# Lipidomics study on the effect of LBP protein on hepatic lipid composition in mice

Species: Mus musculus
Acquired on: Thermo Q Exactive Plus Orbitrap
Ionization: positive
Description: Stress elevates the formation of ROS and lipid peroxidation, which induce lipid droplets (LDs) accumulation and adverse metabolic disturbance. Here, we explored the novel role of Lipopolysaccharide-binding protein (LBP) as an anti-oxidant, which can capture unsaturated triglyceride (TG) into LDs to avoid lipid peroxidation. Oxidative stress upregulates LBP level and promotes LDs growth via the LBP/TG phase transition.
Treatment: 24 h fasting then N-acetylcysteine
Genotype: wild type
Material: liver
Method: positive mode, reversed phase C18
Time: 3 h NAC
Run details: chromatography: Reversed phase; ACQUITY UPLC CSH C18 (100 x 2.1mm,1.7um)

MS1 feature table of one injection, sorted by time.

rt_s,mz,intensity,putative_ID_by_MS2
419,754.5365,2.3e7,
427,778.5368,4.1e7,C44H76NO8P [M+H]+
432,780.5519,1.3e8,C42H80NNaO8P+
435,854.5669,1.0e8,C50H81NO8P+
436,804.5514,1.2e8,C46H78NO8P [M+H]+
440,512.5027,1.5e8,
447,754.5360,1.1e8,
447,876.5567,1.1e8,
448,599.5021,6.1e7,
448,859.5305,3.0e7,
451,830.5672,6.6e8,
452,394.3457,1.0e8,
453,762.5052,7.9e7,PE 38:7; C43H72NO8P [M+H]+
453,812.5196,2.7e7,
453,774.5630,1.6e7,
455,780.5519,2.6e8,
455,902.5730,3.6e7,PI 38:5; C47H81O13P [M+NH4]+
455,625.5183,1.8e7,C41H69O4+
457,804.5517,1.8e8,C46H78NO8P [M+H]+
458,730.5367,2.3e8,C40H77NO8P+
458,852.5566,4.7e7,
458,575.5019,3.1e7,
463,792.5519,1.4e8,C45H79NO8P+
464,878.5729,1.9e7,
466,756.5521,4.3e8,
466,689.5581,8.6e7,
468,788.5199,1.2e8,PE 40:8; C45H74NO8P [M+H]+
469,806.5673,9.3e8,C46H81NO8P+
471,780.5521,4.5e8,C44H78NO8P [M+H]+
471,818.5673,2.0e7,C47H80NO8P [M+H]+
473,738.5060,6.2e7,PE 36:5; C41H72NO8P [M+H]+
473,832.5824,2.7e7,C48H82NO8P [M+H]+
476,762.5055,6.0e7,PE 38:7; C43H72NO8P [M+H]+
476,764.5433,2.7e7,
476,575.5022,2.0e7,
477,698.4985,3.3e7,C42H68NO7+
479,804.5501,2.2e7,
480,782.5678,1.4e9,
481,750.5058,3.7e7,PE 37:6; C42H72NO8P [M+H]+
481,1564.1281,3.3e7,
483,768.5526,1.4e8,
483,890.5732,2.8e7,PI 37:4; C46H81O13P [M+NH4]+
485,714.5061,3.5e7,PE 34:3; C39H72NO8P [M+H]+
485,1210.8113,1.9e7,
486,832.5830,3.2e7,C48H82NO8P [M+H]+
487,764.5207,9.7e7,PE 38:6; C43H74NO8P [M+H]+
490,738.5061,4.8e7,PE 36:5; C41H72NO8P [M+H]+
490,794.5675,4.1e7,C45H80NO8P [M+H]+
491,778.5338,1.9e7,C42H78NNaO8P+
492,756.5523,6.4e8,
494,744.5529,2.5e8,C41H78NO8P [M+H]+
499,806.5681,4.8e9,C46H81NO8P+
499,1612.1286,2.5e8,
499,201.6387,5.3e7,
499,201.6447,3.3e7,
499,201.8894,2.6e7,
499,201.8954,1.6e7,
501,740.5218,6.5e7,PE 36:4; C41H74NO8P [M+H]+
501,714.5061,1.6e7,PE 34:3; C39H72NO8P [M+H]+
502,1509.1341,2.6e7,
502,703.5739,6.5e8,
502,896.5634,4.0e7,
504,1638.1445,7.7e7,
505,832.5832,1.2e9,C48H82NO8P [M+H]+
505,1664.1606,2.7e7,
506,706.5375,5.8e7,PC 30:0; C38H76NO8P [M+H]+
506,854.5651,2.9e7,C48H82NO8P [M+Na]+
506,770.5682,2.1e7,C43H81NO8P+
508,828.5500,4.5e7,C46H80NO8P [M+Na]+
508,792.5894,2.2e7,PC O-38:6; C46H82NO7P [M+H]+
511,792.5523,7.2e7,
511,714.5060,1.9e7,PE 34:3; C39H72NO8P [M+H]+
512,836.5415,3.5e7,PS 40:6; C46H78NO10P [M+H]+
512,654.5088,1.7e7,C41H64O5 [M+NH4]+
513,732.5526,2.8e8,
513,858.5988,3.2e7,C50H84NO8P [M+H]+
513,729.5897,1.7e7,C41H82N2O6P+
515,904.5890,3.5e8,
515,627.5342,1.9e8,C41H71O4+
515,887.5627,1.0e8,
517,782.5681,3.4e9,
517,1669.1239,2.0e7,
518,1564.1287,1.7e8,
518,1651.0769,1.9e7,
519,1546.0816,8.0e7,
520,764.5214,1.2e9,PE 38:6; C43H74NO8P [M+H]+
520,1528.0347,9.4e7,
521,623.5032,1.6e7,C41H68O5 [M+H-H2O]+
523,630.5091,1.6e7,DG 36:6; C39H64O5 [M+NH4]+
524,808.5830,1.3e9,
524,1590.1440,3.8e7,
524,820.5830,3.7e7,C47H82NO8P [M+H]+
524,1572.0967,3.2e7,
524,1616.1597,1.9e7,
525,790.5361,8.0e8,PE 40:7; C45H76NO8P [M+H]+
525,1554.0501,3.3e7,
525,1580.0659,3.2e7,
525,1598.1130,2.0e7,
525,577.5180,1.6e7,C37H69O4+
526,834.5981,2.2e7,
526,880.5891,2.1e7,PI 36:2; C45H83O13P [M+NH4]+
526,1540.1299,3.6e7,
526,1549.1008,3.5e7,
526,1567.1464,2.6e7,
528,1522.0801,1.8e7,
530,758.5682,4.6e9,C42H81NO8P+
530,1516.1285,3.0e8,
533,820.5831,1.4e8,C47H82NO8P [M+H]+
534,1542.1432,6.2e7,
534,812.5419,2.8e7,
535,784.5828,1.3e9,
535,1568.1563,2.5e7,
537,740.5212,1.2e9,PE 36:4; C41H74NO8P [M+H]+
537,1480.0344,9.4e7,
537,730.5399,4.4e7,
537,1498.0811,3.9e7,
537,1524.0959,3.1e7,
537,599.5028,2.2e7,
539,1194.8164,1.3e8,
539,792.5873,3.3e7,PC O-38:6; C46H82NO7P [M+H]+
540,717.5898,4.0e7,C40H81N2O6P [M+H]+
540,1506.0496,3.2e7,
541,720.5531,5.5e7,C39H79NO8P+
543,796.5831,1.2e8,C45H83NO8P+
543,818.6036,2.9e7,
544,766.5365,1.0e9,PE 38:5; C43H76NO8P [M+H]+
544,1532.0654,5.7e7,
544,906.6047,1.8e7,PI 38:3; C47H85O13P [M+NH4]+
545,808.5830,5.1e8,
545,1550.1117,1.6e7,
546,753.6125,5.9e7,
546,792.5484,2.6e7,
547,656.5246,6.6e7,DG 38:7; C41H66O5 [M+NH4]+
547,766.5727,6.5e7,C44H81NO7P+
547,1568.1584,1.6e7,
548,1500.0975,2.3e7,
548,1482.0498,1.9e7,
549,716.5213,1.1e9,PE 34:2; C39H74NO8P [M+H]+
549,748.5266,1.0e8,
549,1432.0350,8.5e7,
549,746.5685,6.8e7,C41H80NO8P [M+H]+
549,575.5022,2.7e7,
550,606.5089,5.4e7,DG 34:4; C37H64O5 [M+NH4]+
552,796.5831,6.0e8,C45H83NO8P+
552,778.5368,1.2e8,PE 39:6; C44H76NO8P [M+H]+
554,1458.0505,1.8e7,
555,742.5368,7.6e8,PE 36:3; C41H76NO8P [M+H]+
555,1484.0652,3.5e7,
555,822.5988,3.5e7,C47H85NO8P+
555,774.5418,3.1e7,C45H77NO7P+
555,630.5087,2.3e7,DG 36:6; C39H64O5 [M+NH4]+
557,706.5398,1.4e8,
557,806.5675,3.5e7,C46H81NO8P+
559,768.5883,2.0e8,PC O-36:4; C44H82NO7P [M+H]+
561,632.5243,3.4e8,DG 36:5; C39H66O5 [M+NH4]+
561,656.5245,4.9e7,DG 38:7; C41H66O5 [M+NH4]+
561,732.5555,3.4e7,C47H74NO5+
561,615.4979,1.9e7,C39H67O5+
561,637.4797,1.8e7,C39H66NaO5+
561,754.5372,1.7e7,
562,794.6038,2.1e8,C46H84NO7P [M+H]+
564,772.5833,5.9e8,C43H82NO8P [M+H]+
564,766.5370,2.2e8,PE 38:5; C43H76NO8P [M+H]+
565,1606.1758,1.7e7,
565,906.6039,1.6e7,PI 38:3; C47H85O13P [M+NH4]+
567,834.5991,2.9e9,C48H84NO8P [M+H]+
567,1668.1909,8.3e7,
567,208.6464,3.1e7,
567,208.6527,2.0e7,
567,208.8970,1.6e7,
569,860.6140,2.4e7,
569,1558.1185,2.1e7,
570,724.5267,2.7e8,
570,632.5244,2.0e8,DG 36:5; C39H66O5 [M+NH4]+
570,792.5522,4.3e7,
571,744.5889,5.0e7,
571,924.5939,2.2e7,
572,754.5369,1.5e8,PE 37:4; C42H76NO8P [M+H]+
572,337.2729,4.3e7,C21H37O3+
572,687.4948,4.0e7,
572,768.5521,3.6e7,
572,710.5719,2.6e7,
573,682.5398,1.2e9,DG 40:8; C43H68O5 [M+NH4]+
573,750.5420,9.6e7,
573,665.5138,2.9e7,
574,770.6044,2.1e7,
576,734.5682,2.1e9,
576,1468.1285,5.8e7,
576,812.6051,2.4e7,
577,731.6059,2.5e8,C41H84N2O6P+
580,1494.1437,4.4e7,
581,610.1841,3.1e7,
581,798.5992,2.3e7,C45H85NO8P+
583,760.5836,3.0e9,C42H82NO8P [M+H]+
583,1520.1601,1.2e8,
584,730.5377,3.4e7,PE 35:2; C40H76NO8P [M+H]+
585,1570.1752,7.1e7,
587,810.5990,3.2e9,C46H84NO8P [M+H]+
587,1620.1910,1.3e8,
587,202.6465,3.3e7,
587,202.6525,2.3e7,
587,202.8971,1.7e7,
588,792.5523,9.6e8,PE 40:6; C45H78NO8P [M+H]+
588,1602.1441,6.7e7,
588,1584.0970,4.5e7,
589,836.6140,9.8e7,
592,538.5183,1.6e8,Cer 34:1;O2; C34H67NO3 [M+H]+
592,520.5079,8.5e7,Cer 34:1;O2; C34H67NO3 [M+H-H2O]+
592,582.5082,3.1e7,
592,900.5945,2.1e7,
594,658.5399,5.8e8,DG 38:6; C41H68O5 [M+NH4]+
594,337.2728,2.6e7,
594,641.5136,2.1e7,
594,782.5683,1.8e7,
596,768.5527,5.7e7,
596,808.5808,1.9e7,
596,750.5420,1.7e7,C43H77NO7P+
597,1596.1912,3.0e7,
598,786.5993,4.1e9,C44H85NO8P+
598,1572.1910,1.9e8,
598,684.5554,6.1e7,
601,663.4532,1.6e8,
601,680.4796,8.0e7,
601,764.5731,5.4e7,
601,750.5578,2.3e7,
602,848.6141,2.9e7,C49H86NO8P [M+H]+
602,708.5112,1.8e7,
604,718.5372,2.6e8,PE 34:1; C39H76NO8P [M+H]+
604,608.5245,6.2e7,
606,1554.1444,3.1e7,
606,1486.0820,1.9e7,
608,768.5524,1.9e9,
608,1536.0971,2.1e8,
608,627.5345,2.8e7,
610,794.5674,7.9e7,PE 40:5; C45H80NO8P [M+H]+
610,820.6195,2.1e7,
610,1512.0971,1.6e7,
611,568.5650,4.7e7,
611,718.5740,2.0e7,PC O-32:1; C40H80NO7P [M+H]+
612,634.5400,2.1e9,
612,617.5136,1.1e8,C39H69O5+
612,639.4944,8.6e7,
612,337.2728,8.4e7,
612,599.5027,3.6e7,
613,748.5842,4.5e7,C41H82NO8P [M+H]+
613,662.5715,1.6e7,DG 38:4; C41H72O5 [M+NH4]+
614,836.6144,2.3e8,
615,745.6201,3.9e7,
616,812.6144,6.8e8,C46H87NO8P+
616,834.5985,1.6e7,C46H86NNaO8P+
617,794.6045,1.8e7,PC O-38:5; C46H84NO7P [M+H]+
618,774.5989,1.0e8,
618,710.5708,2.8e7,DG 42:8; C45H72O5 [M+NH4]+
618,1512.0962,1.7e7,
619,1488.0966,6.3e7,
619,603.5342,1.9e7,C39H71O4+
620,744.5523,1.1e9,
620,776.5571,6.3e7,C45H79NO7P+
621,720.5891,1.4e8,C40H83NO7P+
621,752.5568,3.3e7,
622,824.6141,2.0e8,C47H86NO8P [M+H]+
622,806.5678,4.1e7,C46H81NO8P+
624,746.6038,1.9e8,
626,658.5400,6.4e8,DG 38:6; C41H68O5 [M+NH4]+
626,663.4949,6.8e7,
626,313.2729,2.3e7,
626,641.5141,1.9e7,
629,339.2886,2.6e7,C21H39O3+
630,684.5553,7.0e8,DG 40:7; C43H70O5 [M+NH4]+
630,796.6197,8.7e7,
630,689.5102,7.3e7,
630,712.5868,3.6e7,
630,778.5730,2.0e7,
630,667.5293,1.7e7,
633,800.6144,2.1e8,C45H86NO8P [M+H]+
633,794.5678,2.0e8,PE 40:5; C45H80NO8P [M+H]+
634,622.5403,1.8e7,DG 35:3; C38H68O5 [M+NH4]+
635,838.6300,8.7e7,
636,770.5679,1.4e8,PE 38:3; C43H80NO8P [M+H]+
637,575.4295,4.3e7,
638,684.2024,9.5e7,
640,752.5577,2.4e8,
641,782.5678,7.1e7,
641,778.5731,2.4e7,
642,772.6196,4.9e7,C44H87NO7P+
643,301.2154,1.7e7,
645,762.5994,4.8e8,C42H85NO8P+
645,691.5264,1.9e7,
645,784.5794,1.9e7,
646,686.5710,2.1e8,DG 40:6; C43H72O5 [M+NH4]+
646,785.6518,8.6e7,C45H90N2O6P+
648,634.5399,2.4e8,
648,639.4953,2.8e7,
649,759.6363,2.3e8,SM 38:1;O2; C43H87N2O6P [M+H]+
650,665.5106,2.7e7,C41H70O5 [M+Na]+
651,660.5554,3.7e8,DG 38:5; C41H70O5 [M+NH4]+
651,754.5735,2.2e7,
652,788.6149,1.0e9,C44H86NO8P [M+H]+
652,758.5684,2.7e7,PC 34:2; C42H80NO8P [M+H]+
654,796.5833,8.0e7,C45H83NO8P+
654,728.5579,2.4e7,
655,811.6669,4.8e8,SM 42:3;O2; C47H91N2O6P [M+H]+
655,838.6302,4.6e7,
655,712.5867,2.0e7,DG 42:7; C45H74O5 [M+NH4]+
655,833.6493,1.7e7,
658,785.6523,4.4e7,C45H89N2O6P [M+H]+
659,814.6303,1.1e8,PC 38:2; C46H88NO8P [M+H]+
662,1208.0002,1.7e7,
663,610.5400,1.4e9,
663,615.4943,2.7e8,
663,285.2206,1.2e8,C20H29O+
663,313.2728,8.4e7,C19H37O3+
663,575.5019,7.8e7,C37H68O5 [M+H-H2O]+
663,593.5134,2.4e7,
663,631.4691,2.2e7,
664,566.5494,1.5e8,Cer 36:1;O2; C36H71NO3 [M+H]+
664,548.5391,9.1e7,Cer 36:1;O2; C36H71NO3 [M+H-H2O]+
664,588.5319,2.0e7,
666,640.6229,1.8e7,
667,636.5559,2.2e9,DG 36:3; C39H70O5 [M+NH4]+
667,641.5099,2.9e8,C39H70O5 [M+Na]+
667,601.5187,9.6e7,C39H70O5 [M+H-H2O]+
667,337.2728,8.3e7,C21H37O3+
667,619.5294,7.2e7,C39H70O5 [M+H]+
667,657.4851,2.5e7,
668,339.2886,7.7e7,
669,1260.0315,1.7e7,
673,746.5682,2.2e8,
673,660.5556,2.8e7,DG 38:5; C41H70O5 [M+NH4]+
673,712.5869,1.5e7,DG 42:7; C45H74O5 [M+NH4]+
676,686.5708,1.1e8,
676,662.5709,9.4e7,DG 38:4; C41H72O5 [M+NH4]+
676,691.5264,1.9e7,
677,848.6511,1.9e7,PC O-42:6; C50H90NO7P [M+H]+
680,772.5836,1.7e7,
681,799.6667,1.5e8,C46H92N2O6P+
681,831.6926,1.7e7,
684,773.6517,9.7e7,C44H90N2O6P+
684,667.5263,1.7e7,
687,804.5890,2.7e7,C47H83NO7P+
688,780.5890,1.7e7,
689,596.5968,1.3e8,
689,748.6204,3.1e7,C42H86NO7P [M+H]+
696,686.5712,1.4e8,DG 40:6; C43H72O5 [M+NH4]+
696,691.5259,4.4e7,
696,712.5864,1.7e7,DG 42:7; C45H74O5 [M+NH4]+
696,714.6022,1.5e7,
697,824.6512,2.7e7,C48H90NO7P [M+H]+
698,624.5558,3.5e7,DG 35:2; C38H70O5 [M+NH4]+
698,629.5112,1.9e7,C38H70NaO5+
701,758.2208,9.8e7,
701,688.5862,6.4e7,
701,693.5416,2.2e7,
702,650.5716,1.7e7,DG 37:3; C40H72O5 [M+NH4]+
706,603.4614,3.7e7,
707,780.5890,3.6e7,
710,800.6516,1.9e7,
711,835.6638,7.2e7,C47H93N2NaO6P+
711,972.7323,1.8e7,
712,1626.3584,3.1e7,
712,816.6450,2.6e7,PC 38:1; C46H90NO8P [M+H]+
712,790.6308,2.6e7,C44H89NO8P+
712,203.4175,2.3e7,
714,813.6828,2.1e9,C47H93N2O6P [M+H]+
715,946.7168,1.6e7,C52H99NO13 [M+H]+
717,787.6672,8.7e8,
717,662.5711,4.7e8,DG 38:4; C41H72O5 [M+NH4]+
717,341.3042,2.1e7,C21H41O3+
717,645.5444,2.1e7,
718,809.6492,3.2e7,
718,667.5263,2.8e7,
718,688.5856,1.7e7,
720,612.5555,1.6e8,DG 34:1; C37H70O5 [M+NH4]+
720,617.5111,4.4e7,C37H70NaO5+
723,638.5712,5.6e8,DG 36:2; C39H72O5 [M+NH4]+
723,339.2885,6.3e7,C21H39O3+
723,603.5341,3.7e7,C39H71O4+
732,638.5715,4.4e8,DG 36:2; C39H72O5 [M+NH4]+
732,664.5867,1.8e8,DG 38:3; C41H74O5 [M+NH4]+
732,643.5259,1.4e8,
732,620.5974,4.1e7,
732,669.5417,4.0e7,C41H74NaO5+
732,341.3042,2.3e7,C21H41O3+
732,337.2728,2.1e7,C21H37O3+
732,659.5010,2.0e7,
732,269.2258,1.8e7,
732,602.5867,1.6e7,
733,774.5994,1.6e7,C43H85NO8P+
734,594.5812,5.6e7,
734,576.5702,2.6e7,
735,463.4473,2.2e7,
736,810.6802,5.3e7,HexCer 42:2;O2; C48H91NO8 [M+H]+
739,815.6973,2.1e7,
740,646.6125,1.8e8,Cer 42:3;O2; C42H79NO3 [M+H]+
740,628.6020,6.3e7,
740,784.6648,4.8e7,HexCer 40:1;O2; C46H89NO8 [M+H]+
740,668.5944,3.7e7,C42H79NNaO3+
743,620.5972,2.2e7,
746,269.2258,1.2e8,
746,827.6983,3.6e7,
